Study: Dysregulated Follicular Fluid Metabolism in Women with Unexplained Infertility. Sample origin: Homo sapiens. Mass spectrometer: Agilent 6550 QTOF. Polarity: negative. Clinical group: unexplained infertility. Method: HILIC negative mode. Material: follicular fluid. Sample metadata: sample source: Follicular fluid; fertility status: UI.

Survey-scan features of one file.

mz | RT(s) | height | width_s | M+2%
183.8341 | 473 | 4.3e2 | 76 | -
280.9899 | 473 | 3.1e2 | 16 | -
164.9264 | 474 | 6.5e2 | 40 | -
394.9882 | 474 | 6.3e2 | 34 | -
379.0115 | 474 | 6.1e2 | 22 | -
132.9936 | 474 | 5.0e2 | 26 | -
246.9966 | 474 | 4.1e2 | 19 | -
155.9754 | 474 | 2.9e2 | 12 | -
170.9439 | 476 | 8.5e2 | 90 | -
110.9839 | 476 | 5.4e2 | 88 | -
207.1029 | 476 | 4.1e2 | 15 | -
193.0549 | 476 | 4.0e2 | 12 | -
338.9977 | 476 | 2.9e2 | 15 | -
186.9973 | 478 | 5.0e2 | 12 | -
249.9631 | 479 | 1.0e3 | 86 | -
180.9900 | 479 | 7.6e2 | 16 | -
171.0423 | 479 | 3.6e2 | 13 | -
232.9872 | 479 | 3.5e2 | 11 | -
211.0970 | 481 | 1.1e3 | 23 | -
130.9648 | 481 | 5.9e2 | 16 | -
341.0045 | 481 | 4.4e2 | 21 | -
196.9843 | 481 | 3.7e2 | 21 | -
268.9545 | 481 | 3.7e2 | 18 | -
197.0420 | 483 | 5.8e2 | 55 | -
220.8400 | 484 | 5.0e2 | 15 | -
276.9922 | 484 | 3.7e2 | 27 | -
317.0998 | 484 | 3.7e2 | 36 | -
282.9828 | 484 | 3.2e2 | 11 | -
265.0307 | 486 | 6.3e2 | 79 | -
379.9205 | 486 | 5.9e2 | 34 | -
226.9775 | 489 | 1.0e3 | 51 | -
220.8451 | 489 | 7.6e2 | 87 | -
256.9865 | 489 | 3.4e2 | 13 | -
500.9151 | 490 | 7.0e2 | 14 | -
101.0596 | 490 | 5.8e2 | 45 | -
171.0214 | 490 | 5.6e2 | 30 | -
244.9850 | 490 | 3.6e2 | 16 | -
169.8341 | 490 | 3.3e2 | 35 | -
284.9298 | 491 | 6.8e2 | 22 | -
347.0750 | 491 | 5.0e2 | 27 | -
256.8211 | 491 | 4.7e2 | 38 | -
168.9892 | 491 | 3.2e2 | 11 | -
786.8439 | 491 | 3.0e2 | 18 | -
363.9428 | 493 | 8.3e2 | 66 | -
346.0831 | 493 | 5.4e2 | 24 | -
253.8270 | 493 | 4.4e2 | 39 | -
353.8393 | 493 | 4.1e2 | 24 | -
300.9925 | 493 | 4.0e2 | 12 | -
515.8994 | 493 | 3.9e2 | 30 | -
628.8715 | 493 | 3.1e2 | 16 | -
373.9036 | 493 | 2.9e2 | 17 | -
367.0615 | 495 | 4.7e2 | 19 | -
385.9387 | 495 | 4.6e2 | 36 | -
259.0049 | 495 | 4.5e2 | 10 | -
390.9990 | 495 | 2.7e2 | 13 | -
175.8281 | 496 | 6.3e2 | 63 | -
245.0935 | 496 | 4.9e2 | 80 | -
224.9933 | 496 | 4.7e2 | 16 | -
309.0001 | 496 | 4.5e2 | 16 | -
644.8526 | 496 | 3.5e2 | 10 | -
258.9217 | 497 | 5.9e2 | 52 | -
222.8421 | 497 | 5.0e2 | 83 | -
193.0847 | 497 | 4.5e2 | 26 | -
333.8386 | 497 | 3.7e2 | 12 | -
250.9674 | 497 | 3.1e2 | 10 | -
172.0362 | 500 | 9.7e2 | 27 | -
127.0033 | 500 | 4.9e2 | 12 | -
226.9784 | 501 | 8.3e2 | 17 | -
166.9946 | 501 | 6.5e2 | 92 | -
130.0585 | 502 | 8.4e2 | 122 | -
255.2320 | 502 | 5.9e2 | 20 | -
133.0144 | 502 | 4.0e2 | 29 | -
224.9963 | 503 | 4.7e2 | 6 | -
250.9644 | 503 | 3.7e2 | 15 | -
271.8315 | 503 | 3.5e2 | 108 | -
113.0242 | 505 | 5.8e2 | 24 | -
132.9961 | 505 | 5.4e2 | 27 | -
264.9936 | 505 | 4.8e2 | 19 | -
309.1719 | 505 | 4.3e2 | 13 | -
202.8028 | 505 | 3.8e2 | 22 | -
515.8946 | 505 | 3.4e2 | 13 | -
656.8856 | 505 | 3.3e2 | 15 | -
203.7987 | 507 | 9.3e2 | 60 | -
243.1347 | 507 | 4.0e2 | 11 | -
194.0819 | 508 | 6.3e2 | 90 | -
162.9998 | 508 | 6.1e2 | 26 | -
394.9933 | 508 | 5.0e2 | 27 | -
190.9950 | 508 | 4.7e2 | 22 | -
155.8657 | 508 | 4.3e2 | 29 | -
165.8356 | 508 | 4.3e2 | 15 | -
355.0005 | 508 | 3.5e2 | 21 | -
130.9666 | 510 | 7.2e2 | 85 | -
186.8729 | 510 | 3.4e2 | 28 | -
358.9934 | 510 | 3.0e2 | 12 | -
258.8191 | 513 | 6.9e2 | 80 | -
170.9875 | 513 | 6.1e2 | 37 | -
244.9858 | 513 | 5.8e2 | 13 | -
666.9382 | 513 | 4.2e2 | 47 | -
261.8141 | 513 | 3.7e2 | 14 | -
215.0314 | 513 | 2.8e2 | 19 | -
